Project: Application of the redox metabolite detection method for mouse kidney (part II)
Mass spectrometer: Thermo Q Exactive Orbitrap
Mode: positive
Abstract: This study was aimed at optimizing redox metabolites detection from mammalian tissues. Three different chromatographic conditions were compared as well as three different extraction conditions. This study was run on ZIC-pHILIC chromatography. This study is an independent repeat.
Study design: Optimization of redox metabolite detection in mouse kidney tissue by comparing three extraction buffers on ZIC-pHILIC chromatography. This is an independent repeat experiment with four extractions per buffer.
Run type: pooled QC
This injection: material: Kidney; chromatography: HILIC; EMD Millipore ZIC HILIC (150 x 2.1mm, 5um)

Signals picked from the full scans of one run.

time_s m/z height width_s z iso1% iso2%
1168 652.758 1.1e5 48 - - -
1168 372.874 6.4e4 51 - - -
1168 644.770 4.9e4 34 - - -
1168 203.143 3.5e4 21 - - -
1168 157.086 3.4e4 12 - - -
1168 332.162 3.3e4 16 - - -
1169 484.896 3.2e5 52 1 10 -
1169 656.778 6.1e4 36 - - -
1169 173.117 4.7e4 66 - - -
1169 454.843 4.5e4 21 - - -
1169 251.047 3.7e4 52 - - -
1171 550.814 8.1e4 52 - - -
1171 125.060 3.8e4 18 - - -
1171 356.897 3.5e4 39 - - -
1171 223.169 3.4e4 100 - - -
1172 750.735 4.3e4 18 - - -
1174 128.949 9.2e4 28 - - -
1174 478.839 7.3e4 43 - - -
1174 412.867 5.5e4 49 - - -
1174 758.723 4.9e4 39 - - -
1174 145.019 4.4e4 114 - - -
1174 224.186 3.8e4 12 - - -
1174 164.136 3.5e4 12 - - -
1175 464.883 2.6e5 40 - - -
1175 234.077 2.4e5 75 - - -
1175 586.786 9.7e4 49 - - -
1175 498.831 8.8e4 28 - - -
1175 447.850 7.2e4 34 - - -
1175 381.878 6.3e4 36 - - -
1175 256.059 4.5e4 28 - - -
1175 156.138 3.4e4 15 - - -
1177 128.949 8.1e4 21 - - -
1177 678.785 5.0e4 15 - - -
1177 526.829 3.3e4 16 - - -
1178 312.907 1.7e5 48 - - -
1178 727.821 1.4e5 27 - - -
1178 358.918 1.2e5 45 - - -
1178 464.844 8.4e4 49 - - -
1178 418.872 7.7e4 40 - - -
1178 528.856 5.6e4 28 - - -
1178 990.758 3.9e4 22 - - -
1178 346.032 3.4e4 9 - - -
1180 570.847 3.6e5 36 - - -
1180 526.884 3.0e5 42 - - -
1180 380.900 2.5e5 42 - - -
1180 632.848 2.3e5 36 - - -
1180 180.964 2.2e5 55 - - -
1180 716.830 1.9e5 33 - - -
1180 696.821 1.3e5 30 - - -
1180 685.830 1.2e5 27 - - -
1180 551.812 1.2e5 28 - - -
1180 800.813 9.4e4 33 - - -
1180 645.811 7.7e4 31 - - -
1180 615.797 7.6e4 31 - - -
1180 559.856 5.7e4 34 - - -
1180 276.914 5.5e4 45 - - -
1180 694.848 4.9e4 40 - - -
1180 684.791 4.4e4 25 - - -
1180 539.164 4.0e4 33 - - -
1180 728.752 4.0e4 12 - - -
1180 247.227 4.0e4 81 - - -
1180 262.165 3.3e4 25 - - -
1180 231.159 3.3e4 18 - - -
1181 252.928 3.4e5 45 - - -
1181 654.830 3.2e5 33 - - -
1181 358.893 2.7e5 39 - - -
1181 378.879 1.7e5 43 - - -
1181 760.794 1.3e5 30 - - -
1181 531.816 1.2e5 31 - - -
1181 811.804 1.0e5 24 - - -
1181 634.820 9.8e4 27 - - -
1181 928.759 9.5e4 30 - - -
1181 275.913 8.9e4 40 - - -
1181 718.803 8.8e4 27 - - -
1181 570.811 8.0e4 40 - - -
1181 864.786 6.6e4 33 - - -
1181 130.958 6.5e4 48 - - -
1181 236.922 6.4e4 45 - - -
1181 932.703 6.0e4 28 - - -
1181 637.779 5.8e4 39 - - -
1181 794.755 5.6e4 16 - - -
1181 594.802 5.5e4 33 - - -
1181 818.740 3.9e4 7 - - -
1181 685.204 3.7e4 18 - - -
1181 814.764 3.7e4 21 - - -
1183 698.766 1.1e5 33 - - -
1183 539.847 7.4e4 30 - - -
1183 884.795 6.3e4 31 - - -
1183 496.820 4.9e4 27 - - -
1183 342.886 4.8e4 34 - - -
1183 690.763 4.6e4 33 - - -
1183 711.756 3.7e4 21 - - -
1183 234.134 3.6e4 7 - - -
1184 707.812 1.1e5 25 - - -
1184 212.936 7.7e4 42 - - -
1184 128.959 6.6e4 40 - - -
1184 758.821 6.1e4 30 - - -
1184 477.843 5.1e4 25 - - -
1184 709.783 4.8e4 25 - - -
1184 663.847 4.6e4 13 - - -
1186 658.775 3.9e5 31 1 10 -
1186 614.812 3.6e5 33 - - -
1186 592.803 2.7e5 36 - - -
1186 698.793 2.7e5 34 - - -
1186 804.759 1.9e5 30 - - -
1186 665.821 1.6e5 30 - - -
1186 782.775 1.6e5 33 - - -
1186 206.943 1.5e5 55 - - -
1186 764.740 1.5e5 30 - - -
1186 541.819 1.2e5 28 - - -
1186 584.801 1.2e5 36 - - -
1186 674.839 1.1e5 27 - - -
1186 561.829 1.0e5 31 - - -
1186 853.795 9.3e4 21 - - -
1186 749.802 9.1e4 21 - - -
1186 314.903 8.5e4 36 - - -
1186 844.776 8.3e4 24 - - -
1186 667.793 8.1e4 25 - - -
1186 519.838 7.5e4 28 - - -
1186 875.776 7.3e4 27 - - -
1186 435.855 7.3e4 25 - - -
1186 676.771 7.0e4 39 - - -
1186 866.759 6.7e4 12 - - -
1186 524.837 6.6e4 27 - - -
1186 687.803 6.4e4 25 - - -
1186 771.784 6.1e4 27 - - -
1186 813.775 6.0e4 28 - - -
1186 352.900 5.9e4 45 - - -
1186 700.768 5.9e4 33 - - -
1186 917.768 5.6e4 24 - - -
1186 242.914 5.2e4 10 - - -
1186 668.781 5.0e4 25 - - -
1186 897.756 4.7e4 18 - - -
1186 950.739 4.7e4 27 - - -
1186 562.817 4.7e4 21 - - -
1186 730.783 4.7e4 12 - - -
1186 420.867 4.6e4 33 - - -
1186 939.748 4.4e4 9 - - -
1186 272.915 4.2e4 46 - - -
1186 131.086 4.1e4 46 - - -
1186 752.764 4.1e4 18 - - -
1186 622.790 3.7e4 45 - - -
1186 806.732 3.3e4 22 - - -
1186 220.182 3.3e4 33 - - -
1186 212.164 3.3e4 13 - - -
1187 508.847 3.9e5 36 - - -
1187 592.829 3.3e5 34 - - -
1187 676.811 2.7e5 33 - - -
1187 208.938 2.3e5 43 - - -
1187 720.776 2.0e5 33 - - -
1187 906.777 1.6e5 24 - - -
1187 822.794 1.5e5 31 - - -
1187 643.839 1.4e5 30 - - -
1187 484.844 1.2e5 39 - - -
1187 129.957 1.2e5 45 - - -
1187 316.188 1.2e5 52 - - -
1187 742.757 1.1e5 30 - - -
1187 601.848 1.1e5 31 - - -
1187 769.813 1.1e5 25 - - -
1187 623.829 1.0e5 28 - - -
1187 626.790 8.9e4 16 - - -
1187 603.819 8.3e4 19 - - -
1187 605.792 8.0e4 27 - - -
1187 583.811 7.9e4 19 - - -
1187 499.828 7.5e4 30 - - -
1187 802.785 7.4e4 24 - - -
1187 833.785 7.2e4 30 - - -
1187 895.785 6.7e4 24 - - -
1187 497.856 6.2e4 27 - - -
1187 625.790 5.7e4 15 - - -
1187 910.723 5.4e4 21 - - -
1187 870.703 5.1e4 25 - - -
1187 774.745 5.1e4 22 - - -
1187 740.786 4.9e4 24 - - -
1187 466.856 4.6e4 30 - - -
1187 793.765 4.5e4 10 - - -
1187 170.118 4.5e4 42 - - -
1187 549.803 4.4e4 34 - - -
1187 888.738 4.3e4 9 - - -
1187 655.832 4.2e4 24 - - -
1187 319.904 3.6e4 43 - - -
1187 848.720 3.5e4 16 - - -
1189 738.812 1.6e5 31 - - -
1189 286.928 1.3e5 48 - - -
1189 581.839 1.2e5 24 - - -
1189 791.794 8.3e4 24 - - -
1189 886.766 6.3e4 21 - - -
1189 855.767 5.5e4 25 - - -
1189 115.112 3.6e4 51 - - -
1190 530.830 4.0e5 34 - - -
1190 612.839 1.1e5 28 - - -
1190 826.740 1.1e5 34 - - -
1190 729.793 6.4e4 30 - - -
1190 625.800 6.1e4 31 - - -
1190 162.953 5.7e4 52 - - -
1190 212.033 4.9e4 40 - - -
1190 485.830 4.8e4 18 - - -
1190 382.879 3.8e4 37 - - -
1190 448.851 3.6e4 22 - - -
1192 548.866 1.8e5 39 - - -
1192 780.803 1.1e5 33 - - -
1192 398.885 9.2e4 39 - - -
1192 590.856 8.4e4 27 - - -
1192 466.841 7.5e4 30 - - -
1192 590.808 6.2e4 33 - - -
1192 656.803 6.2e4 30 - - -
1192 550.837 6.2e4 28 - - -
1192 378.905 6.1e4 48 - - -
1192 954.684 5.8e4 33 - - -
1192 354.895 4.9e4 18 - - -
1192 684.796 4.9e4 7 - - -
1192 114.111 4.3e4 295 - - -
1192 226.904 4.1e4 13 - - -
1192 937.776 4.1e4 10 - - -
1192 195.138 3.9e4 24 - - -
1192 82.014 3.4e4 21 - - -
1193 486.865 3.4e5 39 - - -
1193 444.851 1.4e5 42 - - -
1193 128.950 1.0e5 10 - - -
1193 157.083 5.6e4 34 - - -
1195 610.866 7.0e4 40 - - -
1195 326.147 3.5e4 36 - - -
1196 528.833 3.6e4 12 - - -
1196 600.812 3.4e4 39 - - -
1196 159.065 3.4e4 21 - - -
1198 736.743 5.6e4 39 - - -
1198 164.930 3.5e4 12 - - -
1198 346.895 3.4e4 13 - - -
1198 244.191 3.2e4 27 - - -
1199 692.751 4.6e4 45 - - -
1199 211.200 3.8e4 36 - - -
1199 366.869 3.7e4 15 - - -
1199 186.912 3.2e4 10 - - -
1201 820.730 4.0e4 9 - - -
1201 506.818 3.3e4 6 - - -
1202 568.785 1.5e5 10 - - -
1202 502.813 1.4e5 12 - - -
1202 608.802 7.7e4 12 - - -
1202 630.786 6.9e4 10 - - -
1202 608.777 6.1e4 10 - - -
1202 670.803 5.5e4 9 - - -
1202 714.767 4.5e4 13 - - -
1202 500.819 3.9e4 13 - - -
1202 195.983 3.6e4 15 - - -
1202 221.074 3.5e4 28 - - -
1204 396.849 3.2e5 13 - - -
1204 462.820 2.7e5 13 - - -
1204 418.856 1.2e5 16 - - -
1204 440.840 1.0e5 13 - - -
1204 524.821 8.2e4 10 - - -
1204 296.926 7.3e4 21 - - -
1204 502.839 7.1e4 13 - - -
1204 562.767 6.8e4 9 - - -
1204 480.857 6.4e4 12 - - -
1204 674.749 5.5e4 12 - - -
1204 394.854 5.4e4 7 - - -
1204 586.821 5.0e4 9 - - -
1204 692.784 4.5e4 10 - - -
1204 564.839 3.9e4 9 - - -
1205 334.874 2.6e5 13 - - -
1205 542.858 8.8e4 12 - - -
1205 252.890 7.7e4 16 - - -
1205 496.795 6.4e4 12 - - -
1205 186.918 5.7e4 13 - - -
1205 292.882 4.9e4 10 - - -
1205 668.733 4.2e4 9 - - -
1205 302.902 3.6e4 12 - - -
1205 460.824 3.4e4 15 - - -
1207 312.892 1.2e5 15 - - -
1207 390.831 8.9e4 13 - - -
1207 518.788 8.2e4 10 - - -
1207 396.874 6.0e4 16 - - -
1207 328.881 5.1e4 12 - - -
1207 322.877 4.9e4 12 - - -
1207 388.850 3.5e4 19 - - -
1207 217.180 3.4e4 34 - - -
1208 478.794 1.5e5 12 - - -
1208 324.860 1.2e5 12 - - -
1208 268.902 9.9e4 15 - - -
1208 500.870 9.0e4 13 - - -
1208 584.759 8.9e4 9 - - -
1208 224.912 6.5e4 13 - - -
1208 496.831 6.1e4 7 - - -
1208 518.812 5.8e4 9 - - -
1208 684.707 4.2e4 6 - - -
1208 578.742 3.9e4 9 - - -
1208 540.795 3.7e4 7 - - -
1208 228.910 3.3e4 9 - - -
1210 372.830 2.9e5 12 - - -
1210 412.823 2.0e5 12 - - -
1210 284.867 1.2e5 15 - - -
1210 222.917 9.3e4 21 - - -
1210 434.831 8.7e4 12 - - -
1210 456.813 8.2e4 10 - - -
1210 558.832 6.5e4 15 - - -
1210 430.823 5.7e4 18 - - -
1210 374.828 4.8e4 7 - - -
1210 534.761 4.0e4 7 - - -
1210 125.107 3.3e4 37 - - -
1211 350.848 1.9e5 12 - - -
1211 428.797 1.7e5 12 - - -
1211 494.768 1.4e5 12 - - -
1211 218.896 1.3e5 16 - - -
1211 406.805 7.7e4 15 - - -
1211 308.856 6.3e4 13 - - -
1211 196.938 5.9e4 18 - - -
1211 284.876 5.4e4 15 - - -
1211 512.769 5.3e4 9 - - -
1211 382.843 5.0e4 16 - - -
1211 404.823 4.6e4 12 - - -
1211 242.910 4.5e4 13 - - -
1211 174.113 3.8e4 25 - - -
1211 430.795 3.8e4 7 - - -
1211 616.706 3.6e4 7 - - -
1211 156.138 3.4e4 18 - - -
1211 187.181 3.4e4 24 - - -
1213 388.804 2.1e5 13 - - -
1213 268.863 1.2e5 16 - - -
1213 328.866 1.0e5 15 - - -
1213 510.743 1.0e5 15 - - -
1213 202.892 9.7e4 27 - - -
1213 574.805 7.6e4 10 - - -
1213 300.894 5.8e4 15 - - -
1213 412.848 5.5e4 12 - - -
1213 378.872 5.5e4 15 - - -
1213 202.918 5.4e4 16 - - -
1213 344.855 4.6e4 16 - - -
1213 512.805 4.6e4 15 - - -
1213 420.797 4.5e4 25 - - -
1213 488.749 3.8e4 10 - - -
1213 152.016 3.8e4 24 - - -
1213 277.180 3.7e4 27 - - -
1213 550.735 3.5e4 7 - - -
1213 596.787 3.4e4 7 - - -
1213 233.967 3.3e4 15 - - -
1213 173.117 3.3e4 22 - - -
1214 366.822 1.9e5 18 - - -
1214 450.804 8.4e4 13 - - -
1214 324.830 8.1e4 19 - - -
1214 472.787 5.4e4 12 - - -
1214 338.851 5.1e4 18 - - -
1214 258.884 4.7e4 21 - - -
1214 244.884 4.6e4 31 - - -
1214 390.802 4.3e4 10 - - -
1214 550.761 4.1e4 12 - - -
1214 174.992 3.3e4 22 - - -
1216 526.717 9.1e4 21 - - -
1216 304.863 6.5e4 18 - - -
1216 428.822 6.3e4 19 - - -
1216 612.761 4.7e4 15 - - -
1216 528.743 4.6e4 10 - - -
1216 632.681 3.6e4 7 - - -
1216 231.159 3.4e4 25 - - -
1216 344.035 3.3e4 66 - - -
1216 476.796 3.3e4 13 - - -
1217 444.771 1.2e5 16 - - -
1217 466.778 8.9e4 19 - - -
1217 488.761 7.1e4 12 - - -
1217 406.776 6.3e4 19 - - -
1217 626.667 4.5e4 12 - - -
1217 528.715 3.5e4 16 - - -
1217 592.777 3.5e4 16 - - -
1217 650.717 3.4e4 9 - - -
1219 404.778 2.0e5 18 - - -
1219 590.780 9.0e4 22 - - -
1219 460.745 8.9e4 28 - - -
1219 566.735 6.6e4 16 - - -
1219 544.717 4.1e4 25 - - -
1220 504.723 4.4e4 18 - - -
1220 750.673 3.9e4 10 - - -
1220 235.154 3.4e4 55 - - -
1222 382.796 2.3e5 42 - - -
1222 628.735 6.2e4 36 - - -
1222 290.918 3.9e4 19 - - -
1222 202.144 3.7e4 49 - - -
1222 128.071 3.5e4 48 - - -
1223 338.806 3.3e5 43 - - -
1223 340.804 8.4e4 43 - - -
1223 544.753 8.2e4 37 - - -
1223 384.794 7.8e4 43 - - -
1223 476.719 7.2e4 34 - - -
1223 642.637 4.9e4 9 - - -
1223 544.688 4.5e4 34 - - -
1223 666.691 4.4e4 31 - - -
1223 368.820 3.9e4 15 - - -
1223 484.750 3.8e4 34 - - -
1223 403.233 3.3e4 22 - - -
1225 444.796 1.2e5 43 - - -
1225 644.709 9.9e4 36 - - -
1225 520.709 8.3e4 34 - - -
1225 728.691 4.2e4 33 - - -
1225 604.690 4.1e4 15 - - -
1225 506.797 4.1e4 15 - - -
1225 546.751 3.7e4 31 - - -
1225 442.775 3.3e4 36 - - -
1226 420.752 1.8e5 39 - - -
1226 606.753 1.2e5 36 - - -
1226 344.840 1.2e5 49 - - -
1226 582.708 7.5e4 34 - - -
1226 402.783 4.7e4 34 - - -
